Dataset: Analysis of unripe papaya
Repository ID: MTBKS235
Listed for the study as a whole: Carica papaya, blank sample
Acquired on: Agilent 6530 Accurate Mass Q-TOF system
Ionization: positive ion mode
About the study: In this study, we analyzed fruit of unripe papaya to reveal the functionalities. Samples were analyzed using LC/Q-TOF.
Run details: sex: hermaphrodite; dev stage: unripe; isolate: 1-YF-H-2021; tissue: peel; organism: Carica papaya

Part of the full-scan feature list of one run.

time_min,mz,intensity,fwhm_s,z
12.65,131.930,1.8e3,19,-
12.66,112.957,1.3e3,15,-
12.67,87.925,1.6e3,14,-
12.68,200.000,1.9e3,26,-
12.69,204.983,1.6e3,7,-
12.69,140.954,3.0e3,74,-
12.69,191.954,2.1e3,8,-
12.73,237.981,1.2e3,3,-
12.74,121.139,1.6e3,18,-
12.75,204.983,1.5e3,5,-
12.75,139.969,1.5e3,2,-
12.75,182.982,2.9e3,41,-
12.76,189.967,1.2e3,3,-
12.78,186.967,1.3e3,2,-
12.78,117.935,1.2e3,13,-
12.81,98.974,1.3e3,8,-
12.81,114.980,1.3e3,2,-
12.82,204.984,1.5e3,1,-
12.82,139.965,1.5e3,11,-
12.83,112.957,1.5e3,14,-
12.86,237.978,1.4e3,3,-
12.87,87.924,1.3e3,1,-
12.88,189.967,1.3e3,9,-
12.89,176.027,1.2e3,8,-
12.90,191.954,2.1e3,13,-
12.90,199.999,1.9e3,7,-
12.90,139.966,1.4e3,12,-
12.91,99.926,1.7e3,57,-
12.92,142.964,1.7e3,4,-
12.93,157.966,1.8e3,2,-
12.94,143.959,1.6e3,28,-
12.95,109.943,1.2e3,5,-
12.96,204.983,1.3e3,5,-
12.97,150.045,1.3e3,21,-
12.98,199.999,1.7e3,26,-
12.98,87.925,1.7e3,51,-
12.99,113.964,1.6e3,10,-
13.00,130.965,2.2e3,25,-
13.01,204.983,1.4e3,5,-
13.03,237.977,1.2e3,2,-
13.04,186.965,1.3e3,3,-
13.05,237.980,1.2e3,7,-
13.06,117.935,1.3e3,12,-
13.07,142.964,1.4e3,2,-
13.08,176.030,1.2e3,9,-
13.10,100.933,1.2e3,13,-
13.11,130.925,1.5e3,26,-
13.11,142.961,1.7e3,4,-
13.12,191.956,1.7e3,4,-
13.12,139.969,1.3e3,1,-
13.14,150.045,1.2e3,19,-
13.15,139.965,1.5e3,9,-
13.16,117.937,1.2e3,4,-
13.18,204.984,1.2e3,2,-
13.19,116.053,2.1e3,18,-
13.19,189.964,1.4e3,2,-
13.21,191.954,1.9e3,12,-
13.24,186.963,1.3e3,8,-
13.24,154.970,1.3e3,3,-
13.25,111.984,1.3e3,92,-
13.26,130.924,1.2e3,2,-
13.27,117.935,1.4e3,11,-
13.27,124.962,1.2e3,32,-
13.27,159.968,1.2e3,8,-
13.28,186.960,1.4e3,7,-
13.29,122.053,2.7e3,21,-
13.29,59.050,1.2e3,13,-
13.30,204.983,1.3e3,6,-
13.32,191.954,2.1e3,9,-
13.32,139.963,1.3e3,5,-
13.32,114.982,1.3e3,15,-
13.36,139.966,1.2e3,2,-
13.36,189.965,1.2e3,13,-
13.37,112.958,1.2e3,11,-
13.38,158.000,2.4e3,57,-
13.38,131.930,1.4e3,33,-
13.38,959.965,1.8e3,10,-
13.38,130.926,1.3e3,12,-
13.40,371.236,3.1e3,14,-
13.40,159.968,1.2e3,8,-
13.41,125.964,1.2e3,3,-
13.42,142.962,1.7e3,28,-
13.42,121.138,1.5e3,17,-
13.43,191.953,1.4e3,3,-
13.45,157.998,2.4e3,2,-
13.46,182.982,2.4e3,10,-
13.48,109.944,1.2e3,10,-
13.48,172.970,1.5e3,6,-
13.50,117.935,1.6e3,55,-
13.51,191.954,1.7e3,10,-
13.51,186.961,1.3e3,2,-
13.52,139.963,1.2e3,3,-
13.55,199.999,1.6e3,23,-
13.56,99.968,1.2e3,14,-
13.57,186.961,1.2e3,4,-
13.57,114.982,1.3e3,10,-
13.58,182.982,2.2e3,2,-
13.59,249.994,1.7e3,9,-
13.62,131.930,1.4e3,12,-
13.63,182.982,2.3e3,5,-
